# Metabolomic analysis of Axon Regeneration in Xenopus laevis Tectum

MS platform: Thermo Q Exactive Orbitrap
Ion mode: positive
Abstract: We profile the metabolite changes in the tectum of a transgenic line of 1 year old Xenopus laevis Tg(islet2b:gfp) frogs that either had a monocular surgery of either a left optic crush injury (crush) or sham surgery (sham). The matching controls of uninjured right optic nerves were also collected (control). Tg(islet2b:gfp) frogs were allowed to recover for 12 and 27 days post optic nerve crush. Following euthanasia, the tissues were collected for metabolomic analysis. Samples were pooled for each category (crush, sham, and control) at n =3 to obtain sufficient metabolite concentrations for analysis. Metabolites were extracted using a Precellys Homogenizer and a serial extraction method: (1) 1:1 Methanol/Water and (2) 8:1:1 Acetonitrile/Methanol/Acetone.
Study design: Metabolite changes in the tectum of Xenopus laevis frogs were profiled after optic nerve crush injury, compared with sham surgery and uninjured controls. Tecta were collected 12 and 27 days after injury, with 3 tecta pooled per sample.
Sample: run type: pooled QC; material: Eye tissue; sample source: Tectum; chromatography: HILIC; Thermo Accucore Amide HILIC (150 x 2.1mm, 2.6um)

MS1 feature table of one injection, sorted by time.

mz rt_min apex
228.268 5.79 4.4e4
311.182 5.79 4.3e4
625.390 5.79 4.3e4
437.234 5.79 4.3e4
493.312 5.79 4.2e4
352.896 5.79 4.2e4
509.286 5.79 3.9e4
134.117 5.79 3.9e4
685.390 5.79 3.8e4
453.208 5.79 3.8e4
246.912 5.79 3.7e4
102.055 5.79 3.7e4
366.912 5.79 3.7e4
346.310 5.79 3.7e4
232.935 5.79 3.7e4
537.338 5.79 3.6e4
74.098 5.79 3.6e4
353.144 5.79 3.6e4
194.117 5.79 3.5e4
205.079 5.79 3.5e4
581.364 5.79 3.5e4
169.170 5.79 3.4e4
481.260 5.79 3.4e4
87.711 5.79 3.3e4
124.076 5.79 3.3e4
301.161 5.79 3.3e4
178.122 5.79 3.2e4
167.154 5.79 3.1e4
541.260 5.79 3.0e4
195.122 5.79 3.0e4
259.115 5.79 2.9e4
224.175 5.79 2.9e4
263.088 5.79 2.9e4
231.120 5.79 2.9e4
130.097 5.79 2.8e4
291.216 5.79 2.6e4
270.977 5.79 2.6e4
518.320 5.79 2.5e4
83.061 5.86 2.2e5
154.058 5.87 2.1e5
196.205 5.87 4.8e4
158.964 5.87 4.8e4
154.058 5.94 7.6e4
198.087 6.03 1.0e5
83.061 6.03 7.2e4
242.050 6.03 3.0e4
105.110 6.05 3.9e5
74.097 6.06 3.6e5
79.990 6.08 1.5e5
102.092 6.08 4.2e4
83.061 6.10 1.0e5
113.107 6.17 9.2e4
132.076 6.17 5.1e4
215.125 6.17 3.3e4
79.990 6.26 8.5e4
83.061 6.26 6.0e4
102.092 6.26 4.6e4
86.097 6.26 3.3e4
232.115 6.47 4.6e4
215.125 6.47 3.4e4
74.097 6.52 2.4e5
79.990 6.52 6.6e4
83.061 6.52 5.3e4
86.097 6.52 4.2e4
106.046 6.52 3.0e4
105.110 6.61 1.6e5
79.990 6.61 6.9e4
83.061 6.61 6.1e4
86.097 6.61 3.8e4
106.046 6.61 2.7e4
105.110 6.68 1.4e5
79.990 6.68 7.1e4
102.091 6.68 6.2e4
86.097 6.68 4.5e4
102.128 6.68 3.9e4
255.156 6.68 3.5e4
106.046 6.68 3.4e4
284.330 6.69 2.8e5
113.107 6.69 5.4e4
79.990 6.83 6.3e4
102.092 6.83 5.6e4
83.061 6.83 5.4e4
86.097 6.83 4.1e4
106.046 6.83 2.6e4
284.330 6.85 2.4e5
113.107 6.85 6.0e4
273.166 6.85 4.2e4
255.156 6.85 3.5e4
79.990 6.97 2.9e4
74.097 6.99 1.4e5
284.330 7.09 2.9e5
79.990 7.09 9.3e4
102.092 7.09 9.0e4
86.097 7.09 6.8e4
113.107 7.09 6.2e4
273.166 7.09 5.0e4
102.128 7.09 4.1e4
255.156 7.09 3.8e4
106.046 7.09 3.7e4
215.125 7.09 2.9e4
332.330 7.09 2.6e4
105.110 7.20 4.7e4
284.330 7.29 2.1e5
104.107 7.30 3.0e5
74.097 7.34 1.6e5
102.092 7.36 5.1e4
86.097 7.36 3.4e4
255.156 7.36 3.0e4
105.042 7.37 2.5e5
104.107 7.37 2.1e5
105.042 7.41 3.9e5
105.110 7.41 6.8e4
79.990 7.41 3.5e4
104.107 7.44 2.0e5
284.330 7.50 3.0e5
113.107 7.50 1.0e5
102.092 7.50 1.0e5
79.990 7.50 6.2e4
86.097 7.50 5.6e4
83.061 7.50 5.4e4
255.156 7.50 4.8e4
215.125 7.50 3.2e4
111.092 7.50 2.9e4
74.097 7.57 2.3e5
83.061 7.57 5.3e4
79.990 7.57 4.3e4
86.097 7.57 3.1e4
102.092 7.77 8.1e4
83.061 7.77 6.3e4
113.107 7.77 6.1e4
79.990 7.77 5.4e4
102.128 7.77 2.6e4
284.330 7.84 2.5e5
273.166 7.84 6.1e4
255.156 7.84 5.7e4
313.197 7.84 4.7e4
215.125 7.84 4.4e4
144.982 7.84 2.8e4
105.042 7.86 3.6e5
102.091 7.86 6.5e4
105.042 7.93 5.7e4
79.990 7.98 4.7e4
83.061 7.98 3.3e4
74.097 8.02 2.0e5
105.110 8.02 7.4e4
86.097 8.02 2.8e4
102.128 8.02 2.5e4
104.107 8.05 1.8e5
284.330 8.11 1.2e5
113.107 8.11 7.0e4
102.091 8.11 3.5e4
255.156 8.11 2.7e4
105.042 8.16 2.5e5
74.097 8.18 1.9e5
284.330 8.19 2.2e5
105.110 8.19 1.2e5
79.990 8.19 6.9e4
86.097 8.19 5.5e4
255.156 8.19 5.3e4
102.128 8.19 3.9e4
74.097 8.25 1.2e5
79.990 8.28 6.5e4
86.097 8.28 4.6e4
102.128 8.28 3.4e4
74.097 8.33 3.5e5
83.061 8.33 8.7e4
105.042 8.37 3.7e5
113.107 8.39 1.4e5
102.092 8.39 1.2e5
273.166 8.39 5.6e4
313.197 8.39 4.8e4
86.097 8.39 4.6e4
215.125 8.39 3.9e4
111.092 8.39 3.5e4
105.110 8.49 1.0e5
83.061 8.49 7.7e4
79.990 8.49 6.3e4
86.097 8.49 4.7e4
102.128 8.49 2.9e4
106.046 8.49 2.6e4
284.330 8.56 1.9e5
273.166 8.56 5.7e4
255.156 8.56 4.9e4
111.092 8.56 3.2e4
113.107 8.61 8.3e4
74.097 8.65 2.0e5
102.128 8.65 2.6e4
102.091 8.70 8.0e4
79.990 8.70 5.0e4
83.061 8.70 4.1e4
86.097 8.70 2.8e4
284.330 8.79 1.6e5
113.107 8.79 1.2e5
105.110 8.79 8.5e4
83.061 8.79 6.4e4
79.990 8.79 6.1e4
273.166 8.79 5.4e4
313.197 8.79 4.5e4
255.156 8.79 4.3e4
86.097 8.79 4.1e4
102.128 8.79 3.3e4
111.092 8.79 2.8e4
284.330 8.94 8.0e4
102.091 8.94 5.8e4
105.110 8.94 3.1e4
83.061 8.94 2.5e4
74.097 9.01 2.2e5
83.061 9.01 6.4e4
79.990 9.01 5.7e4
105.110 9.01 5.4e4
284.330 9.07 1.1e5
113.107 9.07 9.7e4
102.092 9.08 9.9e4
86.097 9.08 4.0e4
208.039 9.08 3.8e4
241.049 9.08 3.5e4
255.156 9.08 2.8e4
273.166 9.08 2.8e4
83.061 9.17 7.8e4
79.990 9.17 5.8e4
102.128 9.17 2.5e4
105.042 9.22 3.1e5
74.097 9.22 1.6e5
79.990 9.22 3.6e4
284.330 9.24 8.4e4
227.033 9.24 4.2e4
208.039 9.24 3.6e4
313.197 9.24 3.1e4
255.156 9.24 2.6e4
79.990 9.26 2.5e4
105.042 9.40 2.6e5
74.097 9.41 2.3e5
284.330 9.41 1.1e5
113.107 9.41 1.0e5
102.092 9.41 1.0e5
83.061 9.41 7.1e4
105.110 9.41 6.8e4
79.990 9.41 5.5e4
227.033 9.41 5.2e4
241.049 9.41 5.1e4
273.166 9.41 3.7e4
313.197 9.41 3.5e4
255.156 9.41 3.5e4
86.097 9.41 3.4e4
222.054 9.41 3.1e4
102.128 9.41 3.0e4
167.012 9.41 3.0e4
104.107 9.54 9.4e4
102.091 9.57 6.4e4
227.033 9.57 3.7e4
83.061 9.57 3.0e4
79.990 9.57 2.9e4
105.110 9.57 2.7e4
74.097 9.66 1.8e5
273.166 9.71 9.3e4
313.197 9.71 8.5e4
102.092 9.71 8.2e4
215.125 9.71 2.9e4
86.097 9.71 2.7e4
83.061 9.75 7.7e4
79.990 9.75 5.3e4
227.033 9.75 4.5e4
241.049 9.75 3.5e4
102.128 9.75 2.9e4
284.330 9.76 9.4e4
113.107 9.76 7.9e4
208.039 9.76 5.0e4
255.156 9.76 4.6e4
105.042 9.87 1.1e5
104.107 9.92 2.0e5
113.107 9.92 1.2e5
284.330 9.92 1.0e5
273.166 9.92 6.4e4
208.039 9.92 5.8e4
255.156 9.92 4.3e4
215.125 9.92 3.3e4
167.012 9.92 3.1e4
74.097 10.01 2.4e5
113.107 10.01 1.1e5
284.330 10.01 7.1e4
105.110 10.01 5.7e4
208.039 10.01 4.5e4
86.097 10.01 4.0e4
227.033 10.01 3.2e4
111.092 10.01 2.7e4
255.156 10.03 2.5e4
102.092 10.04 3.8e4
74.097 10.18 9.9e4
102.092 10.25 1.2e5
113.107 10.25 1.2e5
83.061 10.25 1.1e5
284.330 10.25 8.8e4
208.039 10.25 7.5e4
313.197 10.25 5.1e4
273.166 10.25 4.7e4
227.033 10.25 4.3e4
255.156 10.25 3.9e4
86.097 10.25 3.6e4
111.092 10.25 2.9e4
241.049 10.25 2.8e4
79.990 10.27 6.2e4
104.107 10.32 1.3e5
105.042 10.37 1.1e5
102.092 10.41 1.5e5
113.107 10.41 1.5e5
83.061 10.41 1.2e5
284.330 10.41 1.0e5
105.110 10.41 8.9e4
79.990 10.41 7.3e4
208.039 10.41 6.4e4
273.166 10.41 5.3e4
86.097 10.41 5.0e4
227.033 10.41 4.3e4
255.156 10.41 4.0e4
102.128 10.41 3.4e4
106.046 10.41 3.3e4
208.039 10.48 3.0e4
105.042 10.55 2.7e5
111.092 10.55 4.0e4
105.042 10.57 4.7e5
113.107 10.60 1.0e5
102.091 10.60 9.7e4
79.990 10.60 4.9e4
113.107 10.65 1.7e5
284.330 10.65 1.1e5
313.197 10.65 9.8e4
273.166 10.65 8.3e4
83.061 10.65 7.0e4
255.156 10.65 5.7e4
111.092 10.65 4.5e4
215.125 10.65 3.3e4
144.982 10.67 5.7e4
105.042 10.72 3.5e5
102.092 10.72 6.2e4
83.061 10.72 3.0e4
284.330 10.81 1.2e5
273.166 10.81 7.1e4
208.039 10.81 5.8e4
255.156 10.81 5.5e4
167.012 10.81 3.4e4
215.125 10.81 3.3e4
227.033 10.81 3.1e4
105.042 10.95 9.4e4
74.097 10.95 5.6e4
113.107 11.11 1.0e5
284.330 11.11 4.4e4
105.042 11.12 1.6e5
74.097 11.12 7.1e4
104.107 11.32 6.8e4
105.042 11.35 1.8e5
74.097 11.35 1.2e5
113.107 11.42 1.2e5
102.091 11.42 1.1e5
83.061 11.42 5.5e4
111.092 11.42 4.1e4
79.990 11.42 4.1e4
86.097 11.42 2.6e4
105.042 11.46 4.3e5
144.982 11.46 6.6e4
208.039 11.47 4.4e4
79.990 11.51 9.4e4
113.107 11.58 3.3e5
102.091 11.58 3.3e5
83.061 11.58 1.6e5
86.097 11.58 7.6e4
146.980 11.58 5.2e4
102.128 11.58 5.0e4
75.100 11.58 3.6e4
106.046 11.58 3.6e4
113.107 11.60 2.5e5
74.097 11.63 3.0e5
83.061 11.63 4.2e4
144.982 11.70 1.5e5
83.061 11.72 2.7e5
313.197 11.72 1.8e5
111.092 11.72 1.8e5
79.990 11.72 1.5e5
86.097 11.72 1.4e5
105.110 11.72 1.4e5
196.205 11.72 9.7e4
102.128 11.72 8.3e4
97.076 11.72 7.7e4
255.156 11.72 7.0e4
215.125 11.72 6.9e4
182.190 11.72 6.4e4
208.039 11.72 6.2e4
217.104 11.72 5.4e4
75.100 11.72 5.4e4
106.046 11.72 5.1e4
95.061 11.72 4.9e4
100.112 11.72 4.3e4
139.123 11.72 4.2e4
74.072 11.72 3.7e4
88.112 11.72 3.5e4
81.045 11.72 3.1e4
103.095 11.72 2.7e4
337.145 11.72 2.7e4
261.130 11.74 4.5e4
113.107 11.82 3.4e5
83.061 11.82 1.5e5
